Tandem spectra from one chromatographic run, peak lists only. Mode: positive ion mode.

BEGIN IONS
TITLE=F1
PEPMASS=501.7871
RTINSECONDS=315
86.0939 10
120.0788 11
127.0855 13
136.0731 44
155.0801 36
183.1489 14
185.1633 47
213.1595 25
217.1330 53
229.1537 100
230.1569 14
233.1279 15
245.1278 34
261.1228 17
286.1746 24
302.1497 8
383.2274 29
399.2040 15
END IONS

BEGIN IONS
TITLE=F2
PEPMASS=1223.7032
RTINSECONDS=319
199.1449 17
245.1171 11
342.1836 31
344.1813 22
454.2326 11
455.2662 39
472.2450 12
472.2887 12
583.3257 100
584.3286 33
682.3906 18
752.4730 14
753.4731 11
880.5275 29
881.5339 16
926.4987 67
927.5005 36
1223.7042 31
END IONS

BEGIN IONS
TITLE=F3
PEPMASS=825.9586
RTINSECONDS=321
197.1280 24
199.1071 29
227.1020 48
229.1174 20
230.1133 40
296.1963 34
331.1605 22
342.1815 19
344.1811 100
345.1843 17
395.2656 15
455.2639 22
583.3231 54
584.3256 19
626.3499 16
707.4081 19
725.4188 36
726.4203 14
END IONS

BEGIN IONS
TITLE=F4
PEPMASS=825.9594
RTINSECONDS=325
199.1059 18
227.1041 33
229.1497 13
230.1141 45
296.1980 26
331.1642 14
342.1785 13
344.1829 100
345.1826 13
395.2597 12
455.2622 14
583.3292 50
584.3301 19
626.3547 12
707.4089 19
708.4099 14
725.4258 25
726.4279 12
END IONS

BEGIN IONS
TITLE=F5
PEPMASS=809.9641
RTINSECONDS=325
126.0541 3
195.1120 3
197.1283 3
200.1398 6
228.1352 2
229.1521 4
244.1280 2
263.1382 38
264.1408 6
308.1969 4
360.1914 100
361.1939 23
362.2023 2
409.2454 3
459.2616 3
537.3067 3
638.3503 7
639.3524 3
END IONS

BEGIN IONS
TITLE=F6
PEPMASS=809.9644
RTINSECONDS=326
195.1145 4
197.1300 3
200.1393 6
215.1412 3
228.1359 3
229.1538 5
244.1283 6
245.1263 3
263.1396 44
264.1427 8
308.1972 6
325.1917 2
360.1920 100
361.1951 22
409.2476 3
537.3055 3
638.3530 9
639.3544 3
END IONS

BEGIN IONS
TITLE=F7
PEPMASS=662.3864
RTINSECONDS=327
169.1321 22
183.1466 31
197.1281 50
199.1065 41
199.1432 31
226.1169 22
227.1012 100
229.1173 45
229.1549 85
245.1259 35
261.1315 23
296.1939 56
342.1846 30
344.1822 98
395.2647 41
455.2668 34
583.3214 61
584.3291 29
END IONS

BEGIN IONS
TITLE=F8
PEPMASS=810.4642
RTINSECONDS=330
169.1331 3
195.1116 4
197.1263 4
200.1391 6
228.1349 4
229.1537 3
244.1297 19
263.1380 40
264.1417 6
296.1963 3
308.1974 4
360.1917 100
361.1960 22
362.1989 4
370.2116 3
537.2993 4
638.3514 8
791.4524 4
END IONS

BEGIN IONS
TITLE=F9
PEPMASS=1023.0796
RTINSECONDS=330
169.1332 2
197.1273 2
226.1165 4
263.1397 14
264.1442 3
340.1622 3
360.1916 100
361.1946 20
362.1966 4
453.2485 4
459.2632 3
537.3007 2
540.2791 2
635.3549 4
638.3488 3
653.3609 10
654.3640 5
933.5392 3
END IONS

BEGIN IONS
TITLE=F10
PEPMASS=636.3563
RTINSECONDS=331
120.0788 79
166.0863 42
171.1470 40
195.1133 20
199.1074 39
217.1323 31
226.1193 32
227.1033 66
245.1256 22
265.1535 20
342.1790 46
427.2712 18
455.2626 49
472.2932 22
486.2674 23
491.2502 17
583.3228 100
584.3321 41
END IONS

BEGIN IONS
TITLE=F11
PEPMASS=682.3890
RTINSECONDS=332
120.0791 14
169.1314 26
173.1273 21
183.1483 21
197.1291 38
199.1060 14
226.1180 30
227.1035 15
229.1563 27
230.1132 14
263.1386 99
264.1422 15
340.1615 46
360.1920 100
361.1950 23
391.2340 13
453.2438 28
638.3467 14
END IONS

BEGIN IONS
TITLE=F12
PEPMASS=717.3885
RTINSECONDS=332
120.0783 10
169.1335 25
230.1147 9
245.1136 100
246.1174 11
292.1299 8
310.1417 27
342.1801 16
381.2121 25
409.2053 37
410.2151 9
455.2673 22
472.2902 11
480.2837 10
508.2788 33
509.2798 9
583.3257 40
584.3277 14
END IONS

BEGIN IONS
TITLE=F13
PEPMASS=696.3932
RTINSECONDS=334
120.0787 8
155.1158 7
195.1127 8
200.1381 48
217.1330 12
228.1335 13
245.1131 100
246.1184 10
308.1966 8
342.1817 21
409.2457 8
427.2683 10
455.2641 19
472.2909 10
583.3236 31
584.3275 12
620.3416 8
638.3503 17
END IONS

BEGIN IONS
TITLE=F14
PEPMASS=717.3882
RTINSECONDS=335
136.0754 28
183.1490 39
197.1276 18
200.1393 48
211.1456 21
217.1317 34
226.1180 23
227.1012 18
229.1535 83
245.1141 100
263.1360 24
326.2084 19
342.1802 22
344.1819 23
360.1950 18
365.2215 21
455.2675 22
583.3206 36
END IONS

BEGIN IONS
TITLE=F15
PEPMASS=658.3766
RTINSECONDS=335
120.0777 13
183.1487 14
211.1444 18
217.1339 15
245.1130 100
246.1179 15
308.1958 11
314.1866 12
342.1823 26
358.2148 8
427.2680 13
455.2656 26
456.2701 9
472.2936 10
486.2708 13
583.3197 29
584.3262 10
638.3464 11
END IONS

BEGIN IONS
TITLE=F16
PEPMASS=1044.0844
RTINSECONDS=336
148.0605 3
245.1125 100
246.1162 12
342.1819 7
355.1595 5
373.1702 6
455.2641 9
472.2900 5
583.3218 30
584.3263 10
638.3504 5
682.3926 3
827.4278 38
828.4304 19
829.4327 5
865.4752 6
1032.6078 7
1033.6111 5
END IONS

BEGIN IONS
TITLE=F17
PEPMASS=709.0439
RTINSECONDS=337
86.0941 9
141.1001 13
155.1168 22
183.1106 18
183.1483 24
200.1379 100
201.1409 14
211.1447 16
228.1324 25
229.1546 13
245.1132 32
308.1956 10
312.1916 9
583.3275 12
633.0012 54
633.3353 49
633.6697 33
634.0049 14
END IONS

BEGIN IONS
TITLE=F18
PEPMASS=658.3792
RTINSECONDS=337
120.0790 34
126.0543 17
169.1312 12
183.1482 26
188.0700 11
195.1115 18
197.1275 14
211.1436 24
217.1315 27
245.1152 100
246.1170 13
342.1821 34
358.2093 14
427.2713 19
455.2627 35
472.2911 13
583.3239 28
638.3527 14
END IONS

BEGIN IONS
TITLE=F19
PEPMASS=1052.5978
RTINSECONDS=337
200.1391 9
245.1134 100
246.1171 15
342.1809 7
373.1708 8
455.2627 8
472.2859 6
583.3212 31
584.3237 10
638.3484 7
827.4271 39
828.4291 18
865.4778 7
941.0076 17
941.5120 18
942.0121 9
1032.6115 7
1033.6000 6
END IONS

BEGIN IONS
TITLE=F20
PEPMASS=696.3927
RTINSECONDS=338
120.0788 13
195.1124 9
197.1270 9
200.1386 51
217.1333 8
228.1344 13
245.1131 100
246.1175 14
308.1945 11
342.1804 26
427.2698 12
455.2646 20
472.2895 11
537.2996 8
583.3211 33
584.3264 13
620.3397 10
638.3479 22
END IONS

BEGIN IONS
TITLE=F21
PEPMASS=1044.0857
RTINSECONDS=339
245.1129 100
246.1157 11
342.1819 8
355.1606 7
356.1472 5
373.1723 6
455.2652 9
472.2892 4
486.2657 4
583.3228 35
584.3269 10
638.3475 6
827.4297 43
828.4327 21
829.4343 6
865.4829 5
1032.6095 8
1033.6117 5
END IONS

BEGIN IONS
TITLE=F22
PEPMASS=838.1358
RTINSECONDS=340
197.1286 8
226.1189 12
245.1131 100
246.1156 11
340.1616 20
342.1815 14
355.1629 6
427.2689 7
453.2463 15
455.2654 14
472.2929 6
583.3231 29
584.3267 10
638.3503 11
653.3600 13
654.3640 6
821.4188 12
827.4316 11
END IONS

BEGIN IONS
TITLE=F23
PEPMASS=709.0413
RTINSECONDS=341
155.1161 23
183.1118 16
183.1484 27
200.1394 100
201.1409 12
210.1036 12
211.1450 29
228.1359 26
229.1537 65
230.1582 15
245.1163 23
454.2259 11
600.9839 19
633.0015 55
633.3353 50
633.6708 30
634.3387 10
638.3436 12
END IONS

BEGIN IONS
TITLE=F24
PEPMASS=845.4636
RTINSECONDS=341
169.1349 7
197.1274 8
226.1180 11
229.1531 11
245.1134 100
246.1160 15
340.1592 17
342.1826 8
425.2496 7
453.2457 16
455.2626 14
583.3248 33
584.3234 8
635.3561 7
638.3521 10
653.3571 15
827.4277 9
843.4010 78
END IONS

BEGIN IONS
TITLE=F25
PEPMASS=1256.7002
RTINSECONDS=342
226.1180 7
245.1141 89
246.1160 9
340.1609 7
342.1803 8
355.1608 10
373.1724 8
453.2446 10
455.2675 14
583.3227 61
584.3261 17
635.3486 11
653.3588 34
654.3583 17
827.4292 100
828.4325 42
829.4387 11
1032.6102 13
END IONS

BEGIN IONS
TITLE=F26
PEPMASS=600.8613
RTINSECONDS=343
110.0696 10
127.0842 14
155.0781 27
169.1311 10
183.1488 18
211.1458 9
223.1530 14
229.1553 100
230.1155 12
230.1534 10
245.1308 8
251.1490 10
284.1347 7
302.1505 9
348.2068 10
392.2215 12
399.1971 8
461.2883 18
END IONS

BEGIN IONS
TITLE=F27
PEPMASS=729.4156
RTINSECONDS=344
120.0793 23
199.1066 41
200.1395 100
211.1450 19
217.1309 24
227.1028 53
228.1359 17
229.1173 30
245.1250 24
308.1951 14
342.1820 31
344.1821 72
427.2705 14
455.2661 26
472.2918 15
583.3267 49
584.3276 16
638.3566 27
END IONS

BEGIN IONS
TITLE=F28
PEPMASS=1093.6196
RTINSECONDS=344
199.1066 6
227.1028 22
229.1177 5
247.1286 5
342.1827 6
344.1816 100
345.1846 17
454.2328 6
455.2645 7
472.2410 7
583.3236 28
584.3276 10
638.3509 7
865.4797 5
926.4974 52
927.4995 28
928.5068 6
1032.6104 8
END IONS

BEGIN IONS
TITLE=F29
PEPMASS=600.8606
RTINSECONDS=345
110.0689 13
116.0669 9
136.0705 12
155.0830 28
183.1485 14
223.1580 11
229.1555 100
230.1142 17
230.1559 22
245.1297 11
284.1385 9
286.1768 18
302.1489 9
348.2025 14
383.2320 52
384.2322 15
399.2007 12
461.2808 11
END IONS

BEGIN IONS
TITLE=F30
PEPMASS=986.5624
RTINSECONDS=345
211.1440 9
227.1008 8
229.1546 10
245.1130 100
246.1163 13
342.1812 8
344.1834 15
356.1491 7
365.2165 8
373.1780 8
455.2614 11
583.3272 38
584.3242 14
638.3533 7
751.4354 10
827.4338 27
828.4413 12
984.4806 16
END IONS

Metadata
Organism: Staphylococcus aureus
MS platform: impact
Strain: D592
Time: 1.50 h
Method: positive polarity, MS2
Medium: CA-MHB
Study: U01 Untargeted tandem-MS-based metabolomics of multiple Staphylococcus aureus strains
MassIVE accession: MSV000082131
